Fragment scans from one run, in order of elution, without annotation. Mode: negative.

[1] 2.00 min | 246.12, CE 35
199.49|1.00
155.39|0.05

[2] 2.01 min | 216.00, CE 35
197.49|0.07
195.48|0.14
187.80|0.08
172.54|0.07
169.56|0.07
167.20|0.06
158.26|0.23
157.27|0.57
156.21|0.32
155.36|1.00
154.32|0.08
153.25|0.15

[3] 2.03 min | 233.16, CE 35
214.34|1.00
212.44|0.17
204.43|0.14
196.09|0.05
192.05|0.05
188.27|0.06
186.45|0.05
168.29|0.05
166.37|0.05

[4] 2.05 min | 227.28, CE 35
227.11|0.08
208.66|0.26
206.21|0.74
198.98|0.10
197.99|0.28
186.32|0.41
182.74|0.06
181.98|0.14
178.31|0.36
166.44|0.10
164.40|0.11
162.31|1.00
158.32|0.18
156.51|0.09
154.66|0.10
152.43|0.13
150.33|0.09
142.32|0.92
138.49|0.15
112.24|0.08

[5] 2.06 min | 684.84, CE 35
684.55|1.00
644.63|0.19
624.45|0.21
600.60|0.17
584.48|0.19
520.34|0.37
518.65|0.19
502.55|0.23
485.08|0.16
483.20|0.15
458.45|0.13
436.49|0.17
430.68|0.14
420.38|0.33
414.37|0.28
402.26|0.26
398.38|0.12
392.35|0.15
390.18|0.16
386.27|0.22
368.53|0.12
338.45|0.14

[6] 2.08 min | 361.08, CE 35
342.37|0.10
340.44|1.00
332.63|0.08
320.47|0.71
316.30|0.08
314.78|0.13
312.41|0.14
301.36|0.08
300.45|0.73
280.40|0.16
276.28|0.07
272.67|0.10
256.64|0.07
256.06|0.11
252.49|0.13
244.42|0.09
233.48|0.07
216.38|0.07
210.46|0.10
208.49|0.09
192.22|0.06
186.51|0.06

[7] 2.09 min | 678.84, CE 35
678.68|1.00
658.79|0.58
578.53|0.26
574.56|0.43
514.43|0.52
512.58|0.22
498.51|0.28
496.46|0.39
486.60|0.23
474.45|0.69
472.20|0.40
454.41|0.32
452.48|0.29
430.38|0.27
422.40|0.23
418.21|0.24
414.48|0.48
408.23|0.51
377.91|0.21
372.51|0.24
366.49|0.24
350.60|0.39

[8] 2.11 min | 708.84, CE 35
708.67|1.00
688.61|0.45
608.63|0.24
588.62|0.41
548.44|0.25
544.46|0.27
524.44|0.35
504.51|0.49
502.43|0.26
484.56|0.24
478.44|0.23
464.41|0.42
456.51|0.24
454.45|0.24
444.39|0.34
430.33|0.29
418.43|0.26
404.43|0.25
396.39|0.25
392.43|0.27
390.48|0.23
378.47|0.29

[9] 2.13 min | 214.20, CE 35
214.53|0.21
156.33|0.06
155.43|1.00

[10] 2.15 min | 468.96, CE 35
448.32|0.87
428.45|0.55
408.49|0.76
388.44|0.68
384.38|0.23
380.51|0.53
368.34|0.20
364.29|0.44
360.48|0.23
354.40|0.22
344.45|0.58
340.47|0.24
338.40|0.22
324.55|0.49
322.49|0.29
320.44|0.27
316.41|0.41
306.39|0.22
304.45|1.00
284.48|0.22
282.74|0.22
180.74|0.36

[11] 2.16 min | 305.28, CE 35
284.37|0.47
266.28|0.06
264.36|1.00
260.25|0.16
244.23|0.95
242.34|0.19
236.66|0.21
224.51|0.19
220.53|0.59
216.30|0.72
214.55|0.22
211.96|0.08
200.10|0.18
198.36|0.30
192.51|0.36
188.48|0.21
180.35|0.33
178.37|0.16
156.12|0.30
140.11|0.06
132.24|0.22
128.45|0.18

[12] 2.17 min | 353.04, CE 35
334.58|0.29
332.43|1.00
312.50|0.64
308.45|0.24
306.45|0.22
288.47|0.15
272.20|0.27
268.78|0.11
268.34|0.16
266.27|0.21
256.27|0.10
248.37|0.29
233.28|0.16
232.25|0.09
228.34|0.16
220.24|0.16
208.30|0.29
204.54|0.20
171.52|0.13
164.27|0.10
132.29|0.11
112.30|0.21

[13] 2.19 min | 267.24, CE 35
248.39|0.12
246.36|0.36
238.50|0.21
226.27|0.19
222.64|1.00
220.23|0.06
218.48|0.25
209.34|0.09
206.39|0.23
204.47|0.09
202.44|0.08
198.17|0.04
178.19|0.09
164.47|0.16
162.12|0.09
160.40|0.10
152.10|0.04
150.61|0.08
147.08|0.05
134.35|0.10
132.26|0.66
118.33|0.10

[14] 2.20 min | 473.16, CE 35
457.62|0.34
456.77|1.00
442.60|0.47
400.48|0.17

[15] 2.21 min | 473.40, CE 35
457.80|0.25
456.70|1.00
442.64|0.14
204.69|0.38

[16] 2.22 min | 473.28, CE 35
457.74|0.05
456.77|1.00

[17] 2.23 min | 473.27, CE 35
266.76|1.00

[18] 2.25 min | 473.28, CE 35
472.68|1.00

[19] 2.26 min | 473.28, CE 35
473.68|0.68
457.68|0.23
456.66|0.93
400.80|0.32
204.39|1.00

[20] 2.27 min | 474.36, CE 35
267.31|1.00

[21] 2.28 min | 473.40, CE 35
456.66|1.00
266.83|0.55
204.37|0.84

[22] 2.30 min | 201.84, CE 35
166.14|0.70
164.27|1.00

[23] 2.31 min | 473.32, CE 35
412.42|0.24
364.26|0.24
266.19|1.00

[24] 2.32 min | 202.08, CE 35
166.91|0.06
166.19|0.31
164.11|1.00

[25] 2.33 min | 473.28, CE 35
266.37|1.00

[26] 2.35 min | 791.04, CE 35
790.71|1.00
770.97|0.25
750.83|0.33
730.69|0.23
690.74|0.38
654.63|0.23
630.61|0.26
620.63|0.23
590.48|0.48
586.41|0.36
566.57|0.37
544.57|0.30
542.64|0.62
494.62|0.23
474.35|0.32
454.44|0.29
438.61|0.48
418.41|0.23
416.47|0.33
400.50|0.33
386.47|0.51
304.34|0.23

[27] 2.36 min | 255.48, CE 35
219.23|1.00
201.19|0.22

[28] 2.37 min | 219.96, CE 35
201.20|1.00

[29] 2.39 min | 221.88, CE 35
203.22|1.00

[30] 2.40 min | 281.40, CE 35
281.35|1.00
263.08|0.42
262.32|0.27
260.30|0.19
245.18|0.58
243.21|0.27
237.15|0.71
236.53|0.76
235.55|0.18
232.13|0.15
226.88|0.18
220.52|0.49
216.23|0.16
206.64|0.19
202.13|0.13
200.34|0.52
196.51|0.46
192.46|0.18
176.28|0.18
160.13|0.56
156.48|0.19
144.42|0.30

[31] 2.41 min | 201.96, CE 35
202.07|0.31
166.17|0.27
164.16|1.00

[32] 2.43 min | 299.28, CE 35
299.25|1.00
280.92|0.04
278.40|0.22
263.19|0.62
261.23|0.33
258.43|0.11
257.86|0.03
252.51|0.05
250.36|0.10
238.45|0.40
236.64|0.04
232.22|0.03
218.32|0.07
214.39|0.15
210.46|0.03
208.56|0.03
196.33|0.28
194.36|0.17
174.30|0.06
166.03|0.05
154.97|0.04
154.29|0.08

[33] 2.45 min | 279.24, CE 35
261.24|0.87
260.43|0.27
258.38|1.00
243.21|0.23
238.38|0.81
234.55|0.26
232.51|0.30
230.40|0.36
219.11|0.15
218.37|0.49
214.49|0.43
210.38|0.23
202.46|0.31
176.40|0.20
174.36|0.23
168.84|0.09
154.75|0.40
150.09|0.09
130.78|0.20
128.38|0.25
126.12|0.11
112.12|0.09

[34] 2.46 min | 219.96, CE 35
201.24|1.00

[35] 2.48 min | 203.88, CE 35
204.16|0.87
183.48|0.09
168.18|0.38
167.04|0.17
166.19|1.00
157.05|0.23
145.29|0.31
143.28|0.12
129.37|0.15
118.38|0.09
116.13|0.09
101.15|0.13

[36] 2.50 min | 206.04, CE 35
187.33|0.09
185.41|0.18
178.58|0.21
175.76|0.08
168.12|0.08
165.35|0.50
161.31|0.46
160.14|0.16
147.34|0.23
145.37|0.11
125.16|1.00
118.20|0.06

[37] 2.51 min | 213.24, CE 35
213.35|0.34
197.37|1.00
192.42|0.52
172.33|0.40
168.71|0.20
164.43|0.09
150.09|0.06
144.36|0.05
136.32|0.05
120.46|0.07

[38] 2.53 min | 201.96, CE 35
202.12|0.39
166.25|0.41
164.20|1.00
161.49|0.08
141.30|0.21

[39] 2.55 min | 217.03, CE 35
198.60|0.20
196.34|0.67
189.30|0.33
188.32|0.34
177.24|0.13
176.26|0.39
172.44|0.25
171.24|0.20
156.40|1.00
153.02|0.04
152.33|0.22
148.30|0.10
146.37|0.10
132.45|0.22
128.29|0.16
112.21|0.24

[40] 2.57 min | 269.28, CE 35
250.62|0.17
248.41|1.00
241.59|0.15
240.48|0.21
228.39|0.73
221.88|0.12
221.12|0.11
208.36|0.28
206.47|0.33
198.15|0.04
186.84|0.27
184.69|0.40
182.46|0.26
172.52|0.11
164.89|0.21
164.40|0.35
160.65|0.35
158.19|0.10
156.36|0.16
152.17|0.10
140.31|0.18
116.38|0.12

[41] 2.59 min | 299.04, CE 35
278.34|1.00
258.44|0.54
254.28|0.31
252.45|0.54
238.44|0.91
232.35|0.20
218.30|0.37
216.96|0.14
214.39|0.49
210.47|0.20
206.04|0.14
197.30|0.18
196.36|0.81
194.21|0.34
182.23|0.10
174.29|0.34
170.34|0.27
154.43|0.31
151.36|0.11
132.36|0.14
130.12|0.12
126.27|0.12

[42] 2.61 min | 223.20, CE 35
223.13|0.21
204.37|0.13
203.28|0.10
202.35|1.00
194.59|0.17
183.15|0.06
182.33|0.68
178.48|0.20
174.52|0.11
158.76|0.20
158.22|0.20
156.12|0.04
154.35|0.28
140.30|0.25
134.32|0.11
120.21|0.22
116.26|0.99
108.22|0.15

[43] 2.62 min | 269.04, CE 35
248.43|1.00
240.48|0.19
229.86|0.48
228.59|0.52
224.38|0.16
208.26|0.31
206.14|0.06
204.64|0.17
184.43|0.93
182.09|0.15
164.42|0.58
158.28|0.15
152.34|0.44
146.41|0.15
144.63|0.12
132.27|0.16
126.38|0.17
116.26|0.26

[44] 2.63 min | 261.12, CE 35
240.31|0.10
216.35|0.07
214.52|1.00
213.43|0.08
200.39|0.05
156.32|0.08
154.46|0.08
132.29|0.05

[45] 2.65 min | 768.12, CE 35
768.13|0.79
687.50|0.26
679.77|0.29
639.43|0.21
567.06|0.05
565.48|1.00
539.59|0.53
500.19|0.08
484.10|0.13
470.34|0.05
435.42|0.16
425.37|0.08
413.40|0.55
410.38|0.26
400.08|0.32
393.66|0.05
378.45|0.26
319.56|0.32
305.33|0.18

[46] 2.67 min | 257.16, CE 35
257.35|0.10
238.52|0.18
237.84|0.06
236.49|0.40
218.78|0.06
216.45|0.42
212.28|0.20
210.15|1.00
208.16|0.10
196.84|0.08
196.35|0.54
192.48|0.33
188.26|0.07
185.04|0.06
182.38|0.16
176.27|0.10
170.36|0.17
166.32|0.10
154.29|0.72
152.35|0.20
142.30|0.10
137.97|0.13

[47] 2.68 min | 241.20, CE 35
241.41|0.06
220.31|0.40
200.40|0.18
197.31|0.14
196.37|1.00
192.49|0.41
176.31|0.23
172.32|0.10
160.27|0.08
158.32|0.15
156.12|0.13
154.21|0.52
150.04|0.06
136.24|0.07
132.35|0.27
129.96|0.15
126.42|0.07
116.64|0.10

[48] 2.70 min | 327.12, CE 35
308.19|0.24
306.49|1.00
286.43|0.22
266.39|0.26
264.27|0.04
258.15|0.08
242.83|0.06
242.30|0.30
238.26|0.04
234.38|0.07
228.55|0.05
226.08|0.05
222.35|0.12
220.36|0.07
198.43|0.13
194.67|0.04
182.39|0.07
180.24|0.13
170.37|0.09
160.17|0.11
128.43|0.10

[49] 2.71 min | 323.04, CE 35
304.44|0.23
302.45|0.82
282.35|0.26
278.76|0.08
276.49|0.17
274.27|0.07
272.39|0.24
262.47|0.25
258.60|0.20
254.43|0.48
242.26|0.29
234.52|0.16
220.84|0.17
218.33|0.48
210.30|0.30
208.26|0.14
204.62|0.12
198.47|1.00
192.69|0.23
192.26|0.09
148.60|0.12

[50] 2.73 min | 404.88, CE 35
386.39|0.27
384.34|0.22
364.54|0.73
344.35|1.00
336.25|0.12
334.23|0.10
324.44|0.30
320.30|0.32
304.46|0.48
302.50|0.12
300.06|0.16
280.41|0.43
278.42|0.10
272.71|0.09
260.60|0.09
256.57|0.11
254.28|0.21
240.18|0.10
204.38|0.11
185.29|0.16
171.63|0.30
171.16|0.14

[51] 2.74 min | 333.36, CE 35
333.33|0.46
314.52|0.18
312.35|0.83
297.18|0.27
292.49|0.31
288.46|0.40
272.41|0.25
252.27|0.15
244.46|0.35
228.42|1.00
226.36|0.30
224.24|0.18
218.70|0.23
208.77|0.35
208.20|0.19
204.49|0.15
189.06|0.15
171.11|0.17
160.11|0.21
144.26|0.23
138.14|0.17
132.09|0.24

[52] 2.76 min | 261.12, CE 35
242.46|0.06
240.61|0.06
240.13|0.06
220.28|0.05
215.73|0.04
214.51|1.00
204.15|0.04
200.35|0.05
156.30|0.05
155.13|0.04
154.30|0.13

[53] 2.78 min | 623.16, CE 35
562.47|1.00
558.36|0.39
522.36|0.39
502.54|0.69
498.39|0.39
478.48|0.74
458.53|0.93
443.51|0.37
442.35|0.48
438.30|0.78
434.64|0.39
430.44|0.41
418.44|0.54
414.48|0.50
398.25|0.44
388.34|0.67
378.40|0.87
366.25|0.43
358.57|0.37
338.28|0.56
326.41|0.43
314.31|0.59

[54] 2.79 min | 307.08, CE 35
288.45|0.12
286.41|0.36
268.41|0.28
266.39|1.00
260.58|0.60
246.48|0.41
242.47|0.20
230.04|0.10
226.49|0.37
222.57|0.36
216.32|0.61
214.14|0.12
201.98|0.22
190.40|0.16
182.29|0.67
174.84|0.13
158.40|0.24
152.68|0.17
152.17|0.21
148.38|0.12
134.01|0.09
131.91|0.21

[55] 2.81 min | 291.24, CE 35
270.23|0.30
250.24|0.52
246.27|0.23
242.45|0.24
235.74|0.12
234.40|0.18
226.18|0.40
222.54|0.29
208.46|0.14
206.46|0.15
192.24|0.20
187.31|0.06
186.39|1.00
182.28|0.14
178.20|0.05
166.30|0.35
162.24|0.11
154.28|0.05
150.33|0.05
144.60|0.08
142.56|0.08

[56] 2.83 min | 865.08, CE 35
864.69|0.44
764.77|0.35
680.75|0.35
618.51|0.40
594.47|0.49
548.62|0.39
536.46|0.58
532.64|0.40
526.50|0.39
504.38|0.35
472.49|0.46
462.45|0.44
456.24|1.00
446.65|0.42
440.27|0.67
424.71|0.61
412.44|0.37
406.78|0.33
388.40|0.56
372.22|0.58
342.38|0.40
340.54|0.44

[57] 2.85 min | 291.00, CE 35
270.39|0.33
262.50|0.05
250.44|0.25
236.15|0.14
234.42|0.13
230.34|0.12
228.24|0.10
222.57|0.04
220.38|0.07
208.47|0.06
206.34|0.34
204.15|0.07
186.31|1.00
180.20|0.07
178.38|0.09
166.83|0.05
166.31|0.07
162.39|0.10
128.38|0.07

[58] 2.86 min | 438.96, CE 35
420.25|0.17
418.45|1.00
398.41|0.91
390.57|0.23
378.36|0.64
374.49|0.46
359.96|0.30
358.45|0.76
356.30|0.15
354.35|0.30
352.31|0.21
350.50|0.16
338.39|0.26
334.38|0.27
330.62|0.38
314.38|0.63
312.42|0.39
310.41|0.20
302.35|0.25
266.32|0.41
264.52|0.36
234.00|0.20

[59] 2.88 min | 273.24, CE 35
273.26|0.39
252.31|0.15
245.21|0.08
244.08|0.11
233.46|0.05
232.44|0.81
228.32|0.32
226.56|0.21
224.42|0.13
212.27|0.80
208.33|0.84
204.90|0.05
202.56|0.05
190.28|0.20
186.22|0.05
180.21|0.09
170.34|1.00
168.72|0.11
168.32|0.25
162.50|0.56
142.11|0.48
128.23|0.09

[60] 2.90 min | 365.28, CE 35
346.46|0.17
344.39|1.00
324.49|0.71
320.09|0.11
318.68|0.72
316.44|0.46
304.44|0.65
300.48|0.24
292.30|0.16
284.47|0.25
274.19|0.19
260.36|0.27
244.32|0.12
242.20|0.14
240.23|0.25
220.43|0.20
212.49|0.10
200.30|0.12
196.39|0.11
190.25|0.16
186.39|0.10
172.25|0.11

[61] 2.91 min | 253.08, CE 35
234.33|0.72
233.00|0.11
232.36|1.00
231.74|0.14
214.44|0.31
212.73|0.20
208.60|0.47
208.22|0.26
206.43|0.12
204.32|0.61
193.08|0.16
192.38|0.31
188.40|0.28
184.41|0.16
168.30|0.18
148.53|0.16
147.94|0.14
144.49|0.36
143.94|0.28
142.20|0.28
140.05|0.22
136.35|0.15

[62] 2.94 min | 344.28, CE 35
344.51|1.00
326.32|0.19
325.56|0.24
324.30|0.43
323.48|0.13
316.26|0.12
315.48|0.06
307.53|0.13
304.53|0.19
303.36|0.56
297.33|0.20
283.20|0.09
279.87|0.16
258.52|0.15
215.50|0.09
212.50|0.27
198.16|0.08
183.36|0.09
170.26|0.35
127.78|0.05
126.50|0.22
114.32|0.05

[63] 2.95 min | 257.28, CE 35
238.52|0.36
236.40|1.00
228.48|0.11
216.95|0.16
216.37|0.13
216.04|0.59
212.21|0.09
210.34|0.62
208.18|0.23
196.31|0.71
192.11|0.38
190.47|0.12
188.21|0.18
181.15|0.10
172.94|0.16
172.40|0.19
166.40|0.16
160.40|0.09
154.81|0.13
154.26|0.48
152.32|0.32
148.56|0.15

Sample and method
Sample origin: Mus musculus
Instrument: ABI Sciex 5500 QTrap
Sample: material: embryonic eye lens; method: EMS with IDA, negative mode, C18; genotype: wild type; time: embryonic day 18.5; sample source: Eye lens tissue; chromatography: Reversed phase; Thermo Accucore C18 (100 x 4.6mm, 2um)
Title: Deficiency in glutathione peroxidase 4 (GPX4) results in abnormal lens development and newborn cataract
Accession: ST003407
